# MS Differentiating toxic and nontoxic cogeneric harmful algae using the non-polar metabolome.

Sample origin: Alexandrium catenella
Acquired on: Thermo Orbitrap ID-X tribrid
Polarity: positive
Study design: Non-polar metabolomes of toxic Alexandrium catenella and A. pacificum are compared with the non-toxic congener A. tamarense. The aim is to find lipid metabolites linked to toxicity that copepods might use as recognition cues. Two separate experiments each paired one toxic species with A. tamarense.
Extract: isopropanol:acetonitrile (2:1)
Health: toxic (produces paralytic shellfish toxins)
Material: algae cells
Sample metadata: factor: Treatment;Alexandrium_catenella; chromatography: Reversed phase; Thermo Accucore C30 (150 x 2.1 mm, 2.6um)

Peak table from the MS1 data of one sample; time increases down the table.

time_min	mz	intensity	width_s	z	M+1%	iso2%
8.33	1868.504	2.2e6	3	1	149	-
8.33	1152.896	1.8e6	4	1	92	-
8.33	953.835	1.7e6	6	1	35	-
8.33	1050.849	1.3e6	8	-	-	-
8.33	940.833	1.1e6	4	1	51	-
8.33	1737.517	1.1e6	3	1	62	-
8.33	1780.463	8.2e5	3	1	144	-
8.34	1858.509	1.1e6	8	-	-	-
8.34	1030.880	1.1e6	3	-	-	-
8.34	392.288	1.0e6	9	-	-	-
8.34	1860.516	8.6e5	3	-	-	-
8.34	891.821	8.2e5	2	-	-	-
8.34	878.817	6.9e5	3	-	-	-
8.34	1117.920	5.4e5	3	-	-	-
8.35	1885.528	6.6e5	2	1	64	-
8.36	1002.848	2.6e6	3	1	69	-
8.36	1905.584	1.1e6	4	1	111	91
8.36	1931.600	8.3e5	4	1	108	96
8.36	1940.581	6.4e5	3	1	98	-
8.36	1912.546	5.3e5	2	-	-	-
8.36	1896.515	4.7e5	3	1	131	-
8.36	372.319	4.5e5	7	-	-	-
8.37	953.757	3.6e6	6	1	69	23
8.37	886.786	9.3e5	4	1	55	-
8.37	458.421	8.0e5	4	-	-	-
8.37	1243.967	4.4e5	4	-	-	-
8.37	995.747	4.4e5	3	1	78	-
8.38	492.405	2.1e6	6	1	34	-
8.38	796.739	1.1e6	4	-	-	-
8.38	835.758	6.6e5	7	1	37	-
8.38	464.373	4.6e5	4	-	-	-
8.39	1883.588	5.0e5	4	1	35	-
8.39	972.802	5.0e5	3	1	60	-
8.39	413.266	4.6e5	4	-	-	-
8.40	877.726	1.8e6	3	1	49	-
8.40	903.742	1.3e6	3	1	57	-
8.40	1026.849	1.3e6	4	1	87	28
8.40	955.773	1.2e6	2	1	54	23
8.40	1126.880	1.2e6	3	1	67	30
8.40	1832.571	1.1e6	3	1	45	-
